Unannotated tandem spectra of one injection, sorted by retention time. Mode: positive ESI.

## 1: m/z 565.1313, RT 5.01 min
BIG PEAKS (> 50 %): 409.090; 427.101; 511.121; 529.134 | MID-SIZE PEAKS (15–50 %): 379.082; 445.110; 457.111; 481.112; 499.122; 547.144

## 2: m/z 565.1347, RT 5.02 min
BIG PEAKS (> 50 %): 409.090; 427.102; 511.123; 529.131 | MID-SIZE PEAKS (15–50 %): 379.079; 445.110; 457.112; 469.114; 499.123; 547.140

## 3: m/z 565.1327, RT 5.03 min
BIG PEAKS (> 50 %): 409.093; 427.100; 511.120; 529.134 | MID-SIZE PEAKS (15–50 %): 379.080; 428.107; 445.110; 481.121; 499.125; 547.141

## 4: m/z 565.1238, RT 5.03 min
BIG PEAKS (> 50 %): 409.092; 427.100; 511.122; 529.130 | MID-SIZE PEAKS (15–50 %): 379.083; 428.105; 445.108; 469.110; 499.124; 547.138

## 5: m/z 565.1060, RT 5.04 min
BIG PEAKS (> 50 %): 409.092; 427.102; 511.122 | MID-SIZE PEAKS (15–50 %): 379.078; 410.099; 428.106; 481.110; 499.122; 529.132; 547.147

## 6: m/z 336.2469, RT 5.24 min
BIG PEAKS (> 50 %): 178.159 | MID-SIZE PEAKS (15–50 %): 70.064 | SMALL PEAKS (≤ 15 %): 67.053; 81.066; 101.072; 109.099; 110.094; 147.080; 177.050; 179.161

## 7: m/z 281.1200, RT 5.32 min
BIG PEAKS (> 50 %): 83.049 | MID-SIZE PEAKS (15–50 %): 93.070 | SMALL PEAKS (≤ 15 %): 81.067; 121.105; 123.081; 129.067; 147.080; 161.105; 171.119; 217.126

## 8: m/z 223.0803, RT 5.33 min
BIG PEAKS (> 50 %): 91.055; 131.085 | MID-SIZE PEAKS (15–50 %): 79.053; 93.071; 105.071; 107.050; 117.070; 121.065; 129.068; 159.080

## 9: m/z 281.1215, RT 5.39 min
BIG PEAKS (> 50 %): 83.049 | MID-SIZE PEAKS (15–50 %): 93.068; 121.103; 145.111; 199.112 | SMALL PEAKS (≤ 15 %): 95.087; 107.082; 119.087; 171.116; 189.121

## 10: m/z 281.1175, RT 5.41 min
BIG PEAKS (> 50 %): 83.049 | MID-SIZE PEAKS (15–50 %): 93.068; 105.069; 171.118; 199.108 | SMALL PEAKS (≤ 15 %): 91.053; 121.104; 143.081; 157.100; 159.083

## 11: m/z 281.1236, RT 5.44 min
BIG PEAKS (> 50 %): 83.049 | MID-SIZE PEAKS (15–50 %): 81.068; 93.068; 121.101 | SMALL PEAKS (≤ 15 %): 105.071; 111.047; 119.087; 121.061; 157.100; 181.101

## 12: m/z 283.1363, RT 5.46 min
BIG PEAKS (> 50 %): 83.048 | MID-SIZE PEAKS (15–50 %): 69.033; 91.054; 93.068; 97.067; 105.068; 121.067; 121.100; 161.096; 163.078

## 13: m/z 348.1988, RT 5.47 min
BIG PEAKS (> 50 %): 116.070 | MID-SIZE PEAKS (15–50 %): 98.060 | SMALL PEAKS (≤ 15 %): 53.025; 70.064; 86.053; 87.045; 100.090; 117.070; 118.046; 147.072

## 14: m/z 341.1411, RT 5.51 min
BIG PEAKS (> 50 %): 111.043; 139.040 | MID-SIZE PEAKS (15–50 %): 83.049; 121.101; 125.059; 149.097; 167.106 | SMALL PEAKS (≤ 15 %): 67.054; 81.070; 93.069

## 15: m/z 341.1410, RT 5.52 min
BIG PEAKS (> 50 %): 111.044; 139.038 | MID-SIZE PEAKS (15–50 %): 67.054; 81.068; 83.049; 121.101; 125.059; 149.096; 167.106 | SMALL PEAKS (≤ 15 %): 95.048

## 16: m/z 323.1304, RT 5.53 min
BIG PEAKS (> 50 %): 163.039 | MID-SIZE PEAKS (15–50 %): 111.043; 121.101; 139.039 | SMALL PEAKS (≤ 15 %): 81.069; 93.071; 97.031; 121.123; 145.028; 167.107

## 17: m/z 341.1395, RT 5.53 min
BIG PEAKS (> 50 %): 111.044; 139.039 | MID-SIZE PEAKS (15–50 %): 67.055; 81.070; 83.049; 121.100; 149.095; 167.107 | SMALL PEAKS (≤ 15 %): 95.085; 125.060

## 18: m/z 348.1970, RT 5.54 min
BIG PEAKS (> 50 %): 116.070 | MID-SIZE PEAKS (15–50 %): 98.059 | SMALL PEAKS (≤ 15 %): 68.048; 69.032; 70.064; 86.057; 87.043; 99.062; 109.029; 117.074

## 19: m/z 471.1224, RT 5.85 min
BIG PEAKS (> 50 %): 163.039 | MID-SIZE PEAKS (15–50 %): 71.049; 85.028; 129.054 | SMALL PEAKS (≤ 15 %): 145.044; 147.066; 164.040; 181.050; 325.091; 326.088

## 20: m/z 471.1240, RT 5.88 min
BIG PEAKS (> 50 %): 163.039 | MID-SIZE PEAKS (15–50 %): 71.049; 85.028; 129.056 | SMALL PEAKS (≤ 15 %): 127.055; 147.064; 164.040; 181.049; 325.091; 326.096

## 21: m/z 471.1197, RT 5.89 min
BIG PEAKS (> 50 %): 163.038 | MID-SIZE PEAKS (15–50 %): 71.049; 85.029; 129.054 | SMALL PEAKS (≤ 15 %): 103.040; 147.065; 164.042; 181.050; 325.092; 326.108

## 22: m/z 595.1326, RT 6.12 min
BIG PEAKS (> 50 %): 287.057 | MID-SIZE PEAKS (15–50 %): 288.058 | SMALL PEAKS (≤ 15 %): 71.049; 85.028; 129.054; 145.047; 147.065; 289.058; 449.115; 450.103

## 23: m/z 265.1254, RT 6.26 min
BIG PEAKS (> 50 %): 83.049; 95.012 | MID-SIZE PEAKS (15–50 %): 99.045; 119.084; 165.089 | SMALL PEAKS (≤ 15 %): 96.016; 101.062; 147.080; 149.060; 151.073

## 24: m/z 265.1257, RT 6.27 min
BIG PEAKS (> 50 %): 83.048; 95.013 | MID-SIZE PEAKS (15–50 %): 99.044; 119.085; 165.090 | SMALL PEAKS (≤ 15 %): 96.015; 101.058; 147.080; 151.074; 167.068

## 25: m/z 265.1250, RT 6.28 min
BIG PEAKS (> 50 %): 83.049; 95.013 | MID-SIZE PEAKS (15–50 %): 99.044; 165.091 | SMALL PEAKS (≤ 15 %): 96.016; 101.059; 119.085; 147.079; 149.058; 151.075

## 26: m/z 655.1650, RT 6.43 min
BIG PEAKS (> 50 %): 347.077 | MID-SIZE PEAKS (15–50 %): 348.084 | SMALL PEAKS (≤ 15 %): 71.050; 85.029; 127.040; 129.053; 147.063; 509.125

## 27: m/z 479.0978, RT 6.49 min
BIG PEAKS (> 50 %): 317.066 | MID-SIZE PEAKS (15–50 %): 318.070 | SMALL PEAKS (≤ 15 %): 69.038; 85.027; 97.031; 99.044; 127.039; 145.049; 163.040; 319.073

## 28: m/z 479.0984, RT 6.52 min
BIG PEAKS (> 50 %): 317.066 | SMALL PEAKS (≤ 15 %): 69.033; 85.028; 87.044; 91.040; 97.028; 127.036; 145.049; 318.070; 319.074

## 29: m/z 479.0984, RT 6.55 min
BIG PEAKS (> 50 %): 317.065 | MID-SIZE PEAKS (15–50 %): 318.069 | SMALL PEAKS (≤ 15 %): 69.032; 85.029; 87.044; 97.029; 99.044; 127.039; 145.048; 319.071

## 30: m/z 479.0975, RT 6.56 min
BIG PEAKS (> 50 %): 317.067 | MID-SIZE PEAKS (15–50 %): 318.070 | SMALL PEAKS (≤ 15 %): 69.033; 85.029; 87.042; 91.038; 97.030; 127.037; 145.051; 319.075

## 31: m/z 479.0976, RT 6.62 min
BIG PEAKS (> 50 %): 317.066 | MID-SIZE PEAKS (15–50 %): 318.069 | SMALL PEAKS (≤ 15 %): 85.028; 91.039; 97.028; 99.045; 109.029; 127.042; 145.049; 319.071

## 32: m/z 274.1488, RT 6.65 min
BIG PEAKS (> 50 %): 99.045; 133.101; 179.106 | MID-SIZE PEAKS (15–50 %): 107.085; 119.087; 151.111; 161.097 | SMALL PEAKS (≤ 15 %): 81.070; 83.050; 180.108

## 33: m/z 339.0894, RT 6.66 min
BIG PEAKS (> 50 %): 177.055 | MID-SIZE PEAKS (15–50 %): 145.028 | SMALL PEAKS (≤ 15 %): 95.013; 97.027; 139.029; 178.053; 184.065

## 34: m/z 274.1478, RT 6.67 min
BIG PEAKS (> 50 %): 99.044; 133.102; 161.097; 179.106 | MID-SIZE PEAKS (15–50 %): 83.050; 105.071; 107.085; 119.084; 151.117; 180.113

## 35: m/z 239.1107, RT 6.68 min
BIG PEAKS (> 50 %): 99.044; 133.101 | MID-SIZE PEAKS (15–50 %): 71.049; 93.070; 105.069; 107.084; 119.086; 151.111; 161.097; 179.106

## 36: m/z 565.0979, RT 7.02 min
BIG PEAKS (> 50 %): 317.069 | MID-SIZE PEAKS (15–50 %): 127.039; 318.072 | SMALL PEAKS (≤ 15 %): 85.029; 97.027; 105.014; 109.026; 145.050; 147.030; 159.034

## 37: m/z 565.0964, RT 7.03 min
BIG PEAKS (> 50 %): 317.065 | MID-SIZE PEAKS (15–50 %): 318.067 | SMALL PEAKS (≤ 15 %): 85.027; 105.018; 109.024; 127.041; 145.050; 147.036; 159.027; 319.070

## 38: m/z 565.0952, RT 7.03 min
BIG PEAKS (> 50 %): 317.065 | MID-SIZE PEAKS (15–50 %): 318.067 | SMALL PEAKS (≤ 15 %): 69.032; 85.030; 97.031; 105.020; 109.029; 127.041; 159.031; 231.044

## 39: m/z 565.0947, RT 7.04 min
BIG PEAKS (> 50 %): 317.066 | MID-SIZE PEAKS (15–50 %): 127.038 | SMALL PEAKS (≤ 15 %): 73.027; 85.028; 109.030; 129.017; 145.048; 159.028; 231.049; 318.073

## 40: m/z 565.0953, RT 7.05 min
BIG PEAKS (> 50 %): 317.066 | MID-SIZE PEAKS (15–50 %): 127.039; 318.068 | SMALL PEAKS (≤ 15 %): 85.027; 97.027; 105.017; 109.029; 145.049; 159.033; 231.052

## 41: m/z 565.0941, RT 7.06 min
BIG PEAKS (> 50 %): 317.065 | MID-SIZE PEAKS (15–50 %): 318.068 | SMALL PEAKS (≤ 15 %): 73.028; 85.028; 105.018; 109.029; 127.039; 145.051; 159.029; 319.071

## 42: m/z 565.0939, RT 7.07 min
BIG PEAKS (> 50 %): 317.066 | MID-SIZE PEAKS (15–50 %): 318.068 | SMALL PEAKS (≤ 15 %): 81.033; 85.029; 105.019; 109.028; 127.041; 145.048; 159.032; 231.049

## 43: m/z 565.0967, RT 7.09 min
BIG PEAKS (> 50 %): 317.065 | MID-SIZE PEAKS (15–50 %): 127.039; 318.065 | SMALL PEAKS (≤ 15 %): 81.033; 85.029; 87.005; 105.019; 109.029; 145.049; 159.028

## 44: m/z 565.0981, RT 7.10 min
BIG PEAKS (> 50 %): 317.065 | MID-SIZE PEAKS (15–50 %): 127.038; 318.071 | SMALL PEAKS (≤ 15 %): 81.034; 85.028; 105.016; 109.028; 145.047; 159.030; 231.049

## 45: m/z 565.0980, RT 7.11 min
BIG PEAKS (> 50 %): 317.067 | MID-SIZE PEAKS (15–50 %): 318.069 | SMALL PEAKS (≤ 15 %): 85.031; 87.007; 105.017; 109.027; 127.039; 145.048; 159.028; 231.047

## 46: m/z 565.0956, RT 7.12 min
BIG PEAKS (> 50 %): 317.065 | MID-SIZE PEAKS (15–50 %): 318.069 | SMALL PEAKS (≤ 15 %): 85.028; 87.008; 105.017; 109.028; 127.039; 145.048; 159.029; 231.048

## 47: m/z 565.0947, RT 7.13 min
BIG PEAKS (> 50 %): 317.066 | MID-SIZE PEAKS (15–50 %): 127.039 | SMALL PEAKS (≤ 15 %): 85.029; 97.027; 105.018; 109.030; 145.046; 159.027; 231.051; 318.070

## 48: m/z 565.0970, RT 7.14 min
BIG PEAKS (> 50 %): 317.066 | MID-SIZE PEAKS (15–50 %): 127.039; 318.070 | SMALL PEAKS (≤ 15 %): 85.027; 99.044; 105.019; 109.027; 145.049; 159.028; 231.048

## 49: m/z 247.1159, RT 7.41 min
BIG PEAKS (> 50 %): 95.049; 105.070; 109.065; 119.086 | MID-SIZE PEAKS (15–50 %): 67.054; 79.054; 91.055; 95.084; 111.045; 123.078

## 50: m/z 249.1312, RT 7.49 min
BIG PEAKS (> 50 %): 111.044 | MID-SIZE PEAKS (15–50 %): 67.052; 79.054; 81.071; 83.050; 93.069; 105.071; 107.087; 117.071; 131.084

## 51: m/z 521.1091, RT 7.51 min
BIG PEAKS (> 50 %): 317.064 | MID-SIZE PEAKS (15–50 %): 127.039; 318.070; 361.092 | SMALL PEAKS (≤ 15 %): 69.033; 81.032; 109.027; 187.061; 188.103; 223.094

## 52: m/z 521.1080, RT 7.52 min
BIG PEAKS (> 50 %): 317.064 | MID-SIZE PEAKS (15–50 %): 127.040; 187.059; 318.065; 361.093 | SMALL PEAKS (≤ 15 %): 81.035; 97.028; 99.044; 109.035; 188.070

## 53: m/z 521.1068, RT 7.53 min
BIG PEAKS (> 50 %): 317.065 | MID-SIZE PEAKS (15–50 %): 361.093 | SMALL PEAKS (≤ 15 %): 109.028; 127.041; 145.048; 187.063; 193.083; 318.068; 362.100; 362.153

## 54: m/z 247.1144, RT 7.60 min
BIG PEAKS (> 50 %): 91.054; 107.085 | MID-SIZE PEAKS (15–50 %): 79.054; 105.069; 119.086; 131.085; 149.094 | SMALL PEAKS (≤ 15 %): 83.051; 93.070; 135.079

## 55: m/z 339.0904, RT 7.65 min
BIG PEAKS (> 50 %): 177.054 | MID-SIZE PEAKS (15–50 %): 145.027; 166.084 | SMALL PEAKS (≤ 15 %): 69.032; 97.028; 149.056; 171.083; 178.052; 321.093; 322.131

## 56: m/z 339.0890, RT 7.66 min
BIG PEAKS (> 50 %): 177.055 | MID-SIZE PEAKS (15–50 %): 145.028 | SMALL PEAKS (≤ 15 %): 81.033; 85.028; 97.027; 99.047; 117.032; 146.024; 166.084; 178.065

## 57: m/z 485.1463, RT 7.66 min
BIG PEAKS (> 50 %): 177.055 | MID-SIZE PEAKS (15–50 %): 71.048; 85.027; 129.051; 339.105 | SMALL PEAKS (≤ 15 %): 83.050; 145.028; 147.064; 178.059; 195.066

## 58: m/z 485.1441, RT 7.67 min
BIG PEAKS (> 50 %): 177.055 | MID-SIZE PEAKS (15–50 %): 71.050; 85.030; 129.055; 178.059; 339.107 | SMALL PEAKS (≤ 15 %): 147.059; 195.073; 288.102; 340.116

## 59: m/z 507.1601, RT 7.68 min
BIG PEAKS (> 50 %): 177.056 | MID-SIZE PEAKS (15–50 %): 339.111 | SMALL PEAKS (≤ 15 %): 151.071; 178.061; 195.085; 231.106; 319.141; 340.124

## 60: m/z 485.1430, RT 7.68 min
BIG PEAKS (> 50 %): 177.055 | MID-SIZE PEAKS (15–50 %): 85.028 | SMALL PEAKS (≤ 15 %): 71.049; 86.030; 87.041; 129.054; 178.058; 178.087; 323.120; 339.116

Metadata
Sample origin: Eremophila physocalyx
Instrument: micrOTOF-Q II
Preparation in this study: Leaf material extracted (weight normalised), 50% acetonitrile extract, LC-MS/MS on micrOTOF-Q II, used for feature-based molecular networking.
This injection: setting: eremean; phylogenetic clade: h10; material: leaf extract
Data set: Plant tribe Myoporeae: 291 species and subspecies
